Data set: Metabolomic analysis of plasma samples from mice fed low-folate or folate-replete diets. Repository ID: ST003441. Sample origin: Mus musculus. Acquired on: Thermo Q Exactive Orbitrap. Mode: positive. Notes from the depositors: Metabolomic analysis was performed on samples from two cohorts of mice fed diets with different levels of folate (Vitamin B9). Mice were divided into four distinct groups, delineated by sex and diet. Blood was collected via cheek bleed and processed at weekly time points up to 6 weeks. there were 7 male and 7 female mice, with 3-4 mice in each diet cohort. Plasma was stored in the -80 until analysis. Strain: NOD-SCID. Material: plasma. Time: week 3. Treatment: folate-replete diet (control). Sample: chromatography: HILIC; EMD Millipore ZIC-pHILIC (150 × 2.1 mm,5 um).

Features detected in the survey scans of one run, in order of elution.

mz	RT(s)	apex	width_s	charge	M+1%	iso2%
769.809	1078	4.0e5	10	-	-	-
833.783	1078	4.0e5	16	-	-	-
727.819	1078	3.8e5	15	-	-	-
870.700	1078	3.6e5	20	-	-	-
864.782	1078	3.6e5	15	-	-	-
866.758	1078	3.4e5	12	-	-	-
784.734	1078	3.4e5	22	-	-	-
694.845	1078	3.3e5	13	-	-	-
709.783	1078	3.1e5	13	-	-	-
169.980	1078	2.9e5	13	-	-	-
948.764	1078	2.8e5	12	-	-	-
740.783	1078	2.8e5	12	-	-	-
542.322	1078	2.6e5	13	2	50	-
610.864	1078	2.5e5	15	-	-	-
877.746	1078	2.3e5	15	-	-	-
203.223	1078	2.0e5	243	-	-	-
73.196	1078	1.8e5	14	-	-	-
635.321	1078	1.8e5	8	-	-	-
320.904	1078	1.5e5	15	-	-	-
866.724	1078	1.4e5	13	-	-	-
890.705	1078	1.2e5	25	-	-	-
73.195	1078	1.2e5	15	-	-	-
678.768	1080	8.8e5	9	-	-	-
603.820	1080	8.7e5	13	-	-	-
497.855	1080	7.2e5	12	-	-	-
696.818	1080	6.2e5	12	-	-	-
643.837	1080	5.4e5	14	-	-	-
656.801	1080	5.2e5	14	-	-	-
477.846	1080	4.8e5	14	-	-	-
917.765	1080	4.3e5	7	-	-	-
771.782	1080	4.1e5	13	-	-	-
802.782	1080	4.1e5	9	-	-	-
855.764	1080	4.0e5	9	-	-	-
811.803	1080	3.7e5	10	-	-	-
559.855	1080	3.5e5	9	-	-	-
526.831	1080	3.3e5	15	-	-	-
504.849	1080	3.1e5	5	-	-	-
886.764	1080	3.0e5	17	-	-	-
910.720	1080	2.9e5	15	-	-	-
835.757	1080	2.6e5	13	-	-	-
248.931	1080	2.4e5	16	-	-	-
235.128	1080	2.1e5	14	-	-	-
689.773	1080	2.0e5	14	-	-	-
837.720	1080	2.0e5	24	-	-	-
500.330	1080	1.9e5	13	-	-	-
413.266	1080	1.8e5	20	-	-	-
562.330	1080	1.6e5	15	-	-	-
102.974	1080	1.6e5	12	-	-	-
360.896	1080	1.5e5	13	-	-	-
316.920	1080	1.3e5	14	-	-	-
72.758	1080	1.2e5	8	-	-	-
906.775	1081	9.6e5	13	-	-	-
581.837	1081	9.4e5	14	-	-	-
466.856	1081	7.4e5	14	-	-	-
526.883	1081	6.8e5	17	-	-	-
954.679	1081	6.5e5	7	-	-	-
234.930	1081	5.9e5	17	-	-	-
718.801	1081	5.6e5	13	-	-	-
729.792	1081	4.5e5	13	-	-	-
667.791	1081	4.3e5	9	-	-	-
128.970	1081	4.0e5	18	-	-	-
128.938	1081	3.7e5	21	-	-	-
447.347	1081	3.5e5	15	-	-	-
950.739	1081	3.3e5	13	-	-	-
959.756	1081	3.2e5	15	-	-	-
817.719	1081	3.2e5	16	-	-	-
170.950	1081	3.1e5	16	-	-	-
319.903	1081	2.8e5	14	-	-	-
970.746	1081	2.6e5	6	-	-	-
519.822	1081	2.6e5	17	-	-	-
615.813	1081	2.5e5	13	-	-	-
340.903	1081	2.5e5	15	-	-	-
976.665	1081	2.5e5	16	-	-	-
234.822	1081	2.5e5	18	-	-	-
84.963	1081	2.4e5	12	-	-	-
758.818	1081	2.0e5	10	-	-	-
208.933	1081	1.8e5	14	-	-	-
413.873	1081	1.7e5	12	-	-	-
633.850	1081	1.5e5	13	-	-	-
937.775	1081	1.5e5	13	-	-	-
625.786	1082	7.5e5	15	-	-	-
128.961	1082	6.2e5	18	-	-	-
340.865	1082	3.1e5	10	-	-	-
531.831	1082	2.7e5	17	-	-	-
158.087	1082	2.6e5	20	-	-	-
674.836	1082	2.6e5	12	-	-	-
677.812	1082	2.6e5	8	-	-	-
455.864	1082	2.5e5	13	-	-	-
234.902	1082	2.4e5	16	-	-	-
362.023	1082	1.9e5	25	-	-	-
517.864	1082	1.8e5	12	-	-	-
168.953	1082	1.6e5	8	-	-	-
358.918	1082	1.5e5	15	-	-	-
800.810	1083	5.9e5	15	-	-	-
731.751	1083	4.0e5	20	-	-	-
256.059	1083	3.6e5	31	-	-	-
214.149	1083	3.2e5	21	-	-	-
128.971	1083	2.7e5	18	-	-	-
751.772	1083	2.4e5	13	-	-	-
793.764	1083	2.1e5	17	-	-	-
888.739	1083	1.9e5	15	-	-	-
186.944	1083	1.8e5	14	-	-	-
700.765	1083	1.8e5	8	-	-	-
316.188	1083	1.1e5	20	-	-	-
226.937	1083	1.1e5	13	-	-	-
128.939	1084	3.2e5	15	-	-	-
253.059	1084	2.0e5	30	-	-	-
824.764	1084	2.0e5	7	-	-	-
739.813	1084	1.9e5	12	-	-	-
135.104	1084	1.3e5	8	-	-	-
441.297	1084	9.5e4	13	-	-	-
128.914	1085	9.6e5	16	-	-	-
286.928	1085	1.3e5	12	-	-	-
753.746	1085	9.5e4	7	-	-	-
778.827	1087	2.6e5	17	-	-	-
175.090	1087	8.8e4	117	-	-	-
317.997	1088	1.8e5	15	-	-	-
202.180	1089	2.3e5	124	-	-	-
162.929	1089	8.0e4	16	-	-	-
406.202	1090	8.1e4	12	-	-	-
290.269	1091	1.4e5	117	-	-	-
126.055	1091	8.0e4	113	-	-	-
103.955	1092	1.3e5	121	-	-	-
185.127	1092	7.7e4	23	-	-	-
84.911	1092	7.2e4	8	-	-	-
105.954	1094	7.7e4	13	-	-	-
163.133	1095	9.6e4	118	-	-	-
597.805	1095	8.7e4	6	-	-	-
258.936	1096	1.0e6	14	-	-	-
228.007	1096	4.7e5	17	-	-	-
192.965	1096	4.4e5	13	-	-	-
182.949	1096	1.4e5	12	-	-	-
642.800	1096	1.3e5	12	-	-	-
218.944	1096	1.0e5	12	-	-	-
748.763	1096	9.1e4	6	-	-	-
323.907	1096	8.5e4	8	-	-	-
324.908	1097	7.3e5	13	-	-	-
136.105	1097	5.7e5	352	-	-	-
430.872	1097	3.4e5	14	-	-	-
152.972	1097	2.3e5	14	-	-	-
536.837	1097	2.1e5	12	-	-	-
163.075	1097	8.7e4	35	-	-	-
364.900	1098	4.3e5	14	-	-	-
470.865	1098	2.4e5	13	-	-	-
576.829	1098	9.6e4	11	-	-	-
408.890	1098	9.2e4	11	-	-	-
620.818	1098	7.3e4	10	-	-	-
250.892	1100	9.1e5	12	-	-	-
396.848	1100	3.7e5	13	-	-	-
414.898	1100	1.3e5	8	-	-	-
608.777	1100	1.1e5	11	-	-	-
257.935	1100	9.8e4	14	-	-	-
520.863	1100	8.8e4	6	-	-	-
454.890	1100	7.8e4	7	-	-	-
440.838	1100	7.3e4	11	-	-	-
568.784	1101	1.6e5	11	-	-	-
308.934	1101	1.2e5	10	-	-	-
348.927	1101	1.1e5	8	-	-	-
674.747	1101	1.1e5	10	-	-	-
334.874	1101	8.5e4	10	-	-	-
290.884	1102	9.1e5	14	-	-	-
356.856	1102	5.4e5	13	-	-	-
184.920	1102	4.3e5	17	-	-	-
462.820	1102	2.8e5	12	-	-	-
242.963	1102	1.6e5	11	-	-	-
502.813	1102	1.5e5	13	-	-	-
138.919	1102	1.4e5	25	-	-	-
111.979	1102	1.1e5	13	-	-	-
268.902	1102	8.0e4	13	-	-	-
518.787	1103	1.4e5	14	-	-	-
584.758	1103	1.1e5	11	-	-	-
268.864	1103	9.4e4	33	-	-	-
690.721	1103	8.6e4	7	-	-	-
292.882	1103	8.5e4	27	-	-	-
358.854	1103	7.4e4	13	-	-	-
266.865	1104	6.4e5	34	-	-	-
478.794	1104	2.3e5	13	-	-	-
212.081	1104	7.6e4	31	-	-	-
97.006	1104	7.3e4	10	-	-	-
78.956	1106	9.1e5	19	-	-	-
412.822	1106	2.4e5	35	-	-	-
218.103	1106	2.0e5	27	-	-	-
494.768	1106	1.9e5	28	-	-	-
534.761	1106	9.1e4	25	-	-	-
80.954	1106	7.6e4	13	-	-	-
374.827	1106	7.5e4	28	-	-	-
127.953	1106	7.3e4	16	-	-	-
306.858	1107	6.2e5	34	-	-	-
372.829	1107	3.8e5	34	-	-	-
388.803	1107	3.3e5	27	-	-	-
428.796	1107	2.1e5	28	-	-	-
224.912	1107	1.8e5	27	-	-	-
600.732	1107	9.0e4	28	-	-	-
259.130	1107	7.7e4	31	-	-	-
130.952	1107	7.3e4	13	-	-	-
252.055	1107	7.3e4	46	-	-	-
200.894	1108	3.7e5	23	-	-	-
229.120	1108	1.2e5	21	-	-	-
308.856	1108	1.2e5	29	-	-	-
189.113	1108	1.0e5	116	-	-	-
616.705	1108	9.4e4	23	-	-	-
250.037	1108	7.2e4	55	-	-	-
322.832	1109	5.0e5	24	-	-	-
210.089	1109	1.3e5	27	-	-	-
143.927	1109	9.8e4	15	-	-	-
266.151	1109	9.2e4	39	-	-	-
240.886	1109	8.5e4	19	-	-	-
282.839	1110	6.5e5	24	-	-	-
460.744	1110	1.1e5	17	-	-	-
632.679	1110	9.0e4	18	-	-	-
96.928	1112	3.4e5	13	-	-	-
404.777	1112	2.4e5	19	-	-	-
216.868	1112	2.0e5	18	-	-	-
420.751	1112	1.4e5	15	-	-	-
300.811	1112	1.3e5	16	-	-	-
314.787	1112	1.2e5	12	-	-	-
277.095	1112	1.1e5	38	-	-	-
200.921	1112	8.9e4	27	-	-	-
390.801	1112	8.6e4	25	-	-	-
198.923	1113	7.0e5	22	-	-	-
338.806	1113	3.0e5	18	-	-	-
284.837	1113	1.6e5	21	-	-	-
232.040	1113	1.3e5	25	-	-	-
288.006	1113	1.3e5	19	-	-	-
173.057	1113	7.9e4	17	-	-	-
382.795	1113	7.6e4	21	-	-	-
298.813	1114	4.2e5	16	-	-	-
488.760	1114	8.7e4	17	-	-	-
542.690	1114	7.9e4	15	-	-	-
504.734	1114	7.2e4	15	-	-	-
160.967	1115	1.3e5	47	-	-	-
354.780	1115	1.3e5	13	-	-	-
324.830	1115	1.2e5	24	-	-	-
526.716	1115	1.2e5	16	-	-	-
406.775	1115	1.1e5	15	-	-	-
340.804	1115	9.2e4	17	-	-	-
550.734	1115	8.3e4	23	-	-	-
88.076	1118	6.6e5	8	-	-	-
444.770	1118	1.8e5	22	-	-	-
430.794	1118	8.4e4	23	-	-	-
253.052	1118	7.6e4	50	-	-	-
510.742	1119	1.6e5	24	-	-	-
429.240	1121	1.1e5	42	-	-	-
421.173	1124	3.4e5	56	-	-	-
332.162	1124	1.0e5	39	-	-	-
457.271	1125	7.2e4	44	-	-	-
89.060	1126	8.1e5	23	-	-	-
208.155	1126	9.6e4	80	-	-	-
212.081	1127	1.3e5	24	-	-	-
199.181	1127	1.2e5	120	-	-	-
212.177	1127	1.1e5	43	-	-	-
250.892	1129	5.0e5	29	-	-	-
422.176	1129	8.6e4	40	-	-	-
212.084	1130	3.0e5	41	-	-	-
235.913	1133	1.8e5	92	-	-	-
212.014	1135	1.2e5	28	-	-	-
142.086	1135	8.5e4	83	-	-	-
173.117	1136	1.1e5	94	-	-	-
202.918	1136	7.2e4	34	-	-	-
186.124	1137	1.4e5	117	-	-	-
199.169	1141	9.0e4	115	-	-	-
171.138	1142	1.0e5	91	-	-	-
461.138	1142	9.6e4	46	-	-	-
217.107	1142	9.4e4	110	-	-	-
219.195	1142	8.1e4	109	-	-	-
89.060	1143	9.5e5	35	-	-	-
213.094	1143	2.1e5	46	-	-	-
365.207	1143	1.6e5	95	-	-	-
209.069	1143	1.4e5	77	-	-	-
218.896	1143	1.0e5	38	-	-	-
113.071	1143	9.7e4	108	-	-	-
205.086	1144	1.1e5	113	-	-	-
390.877	1144	7.7e4	69	-	-	-
234.918	1146	3.5e5	74	-	-	-
313.175	1146	1.2e5	81	-	-	-
228.196	1149	2.5e5	109	-	-	-
74.060	1149	1.1e5	91	-	-	-
212.109	1152	1.4e5	72	-	-	-
268.893	1153	9.8e4	70	-	-	-
139.050	1154	1.2e5	107	-	-	-
172.133	1155	8.1e5	110	-	-	-
175.119	1155	3.2e5	78	-	-	-
277.199	1155	8.1e4	86	-	-	-
384.221	1155	8.1e4	50	-	-	-
102.055	1157	9.7e5	319	-	-	-
164.930	1157	7.8e4	61	-	-	-
212.176	1158	1.4e5	33	-	-	-
296.051	1158	7.2e4	66	-	-	-
212.103	1159	3.1e5	73	-	-	-
213.095	1159	2.2e5	5	-	-	-
166.975	1159	9.4e4	69	-	-	-
226.937	1159	7.8e4	70	-	-	-
378.874	1160	7.7e4	67	-	-	-
95.060	1161	1.0e6	13	-	-	-
212.015	1164	1.5e5	32	-	-	-
226.180	1164	8.8e4	78	-	-	-
428.275	1164	7.4e4	50	-	-	-
186.944	1165	1.5e5	67	-	-	-
144.066	1165	7.7e4	113	-	-	-
383.217	1166	2.9e5	94	-	-	-
168.138	1166	2.0e5	116	-	-	-
73.065	1168	8.9e5	22	-	-	-
88.076	1168	7.7e5	80	-	-	-
101.060	1168	6.4e5	41	1	5	-
109.101	1168	1.8e5	110	-	-	-
968.584	1168	7.6e4	16	-	-	-
212.106	1169	3.6e5	90	-	-	-
233.915	1169	1.8e5	91	-	-	-
212.033	1169	1.8e5	67	-	-	-
212.178	1169	1.5e5	17	-	-	-
100.076	1169	1.2e5	116	-	-	-
406.202	1170	8.9e4	60	-	-	-
304.899	1170	7.5e4	57	-	-	-
278.903	1170	7.2e4	39	-	-	-
162.929	1171	1.1e5	62	-	-	-
212.078	1171	9.1e4	39	-	-	-
202.922	1172	1.9e5	62	-	-	-
151.112	1174	7.3e4	115	-	-	-
89.060	1176	8.9e5	32	-	-	-
208.191	1176	9.7e4	115	-	-	-
296.926	1177	1.7e5	60	-	-	-
154.044	1177	1.1e5	114	-	-	-
173.137	1177	8.6e4	86	-	-	-
434.334	1177	7.4e4	110	-	-	-
213.095	1178	2.2e5	6	-	-	-
120.024	1178	1.2e5	77	-	-	-
212.112	1178	8.8e4	67	-	-	-
97.991	1180	1.3e5	81	-	-	-
157.083	1182	8.1e4	22	-	-	-
193.134	1183	1.3e5	83	-	-	-
136.076	1185	7.3e4	115	-	-	-
124.087	1186	5.6e5	22	1	7	-
374.903	1187	3.3e5	53	-	-	-
123.040	1188	1.9e5	77	-	-	-
212.012	1188	1.5e5	22	-	-	-
212.085	1191	4.0e5	70	-	-	-
86.060	1191	1.5e5	109	-	-	-
73.065	1192	8.6e5	22	-	-	-
101.060	1192	5.8e5	10	-	-	-
405.199	1192	3.4e5	56	-	-	-
375.937	1192	1.1e5	47	-	-	-
112.087	1193	7.5e5	116	-	-	-
235.080	1193	5.5e5	58	1	11	-
104.071	1193	3.4e5	80	-	-	-
236.073	1193	3.3e5	61	-	-	-
156.077	1193	2.6e5	77	-	-	-
241.154	1193	1.6e5	84	-	-	-
74.096	1193	1.2e5	92	-	-	-
274.932	1193	9.8e4	38	-	-	-
128.071	1193	9.2e4	109	-	-	-
178.123	1193	7.1e4	111	-	-	-
233.967	1194	1.6e5	41	-	-	-
257.149	1194	1.5e5	85	-	-	-
352.921	1194	1.2e5	44	-	-	-
257.968	1194	7.5e4	51	-	-	-
198.001	1195	1.5e5	52	-	-	-
438.841	1195	1.4e5	51	-	-	-
274.994	1195	7.9e4	45	-	-	-
239.139	1197	5.3e5	84	-	-	-
445.164	1197	4.4e5	46	1	18	-
400.244	1197	1.5e5	92	-	-	-
197.017	1197	1.2e5	51	-	-	-
378.900	1197	1.1e5	30	-	-	-
119.040	1197	1.1e5	70	-	-	-
136.950	1197	7.7e4	62	-	-	-
194.118	1198	2.4e5	103	-	-	-
297.960	1198	1.2e5	52	-	-	-
261.121	1198	1.0e5	44	-	-	-
174.001	1198	9.3e4	22	-	-	-
273.960	1198	9.2e4	56	-	-	-
212.127	1198	9.0e4	75	-	-	-
128.082	1198	7.6e4	106	-	-	-
193.095	1199	1.9e5	44	-	-	-
274.944	1199	1.7e5	44	-	-	-
212.176	1199	1.6e5	21	-	-	-
452.880	1199	1.6e5	38	-	-	-
311.945	1199	1.5e5	33	-	-	-
1091.786	1627	8.1e4	3	-	-	-
1073.819	1631	8.2e4	2	-	-	-
1089.405	1632	7.8e4	3	-	-	-
1091.783	1633	8.1e4	4	-	-	-
1091.286	1634	7.2e4	1	-	-	-
1083.280	1637	7.2e4	2	-	-	-
1083.408	1643	9.9e4	2	-	-	-
1075.415	1648	7.4e4	2	-	-	-
1092.779	1649	8.1e4	2	-	-	-
1091.162	1649	9.5e4	1	-	-	-
1089.281	1649	2.8e5	11	-	-	-
1091.534	1650	3.2e5	8	2	72	-
1091.284	1650	2.1e5	8	-	-	-
1030.479	1650	8.3e4	3	-	-	-
1094.406	1650	7.5e4	2	2	103	-
1082.527	1650	7.4e4	2	-	-	-
1091.660	1650	3.3e5	14	1	22	27
1091.409	1650	2.7e5	6	-	-	-
1089.156	1650	2.0e5	9	1	49	-
1095.152	1651	8.3e4	3	-	-	-
1065.143	1651	8.1e4	2	-	-	-
1091.784	1651	3.3e5	8	-	-	-
1071.555	1651	1.3e5	1	-	-	-
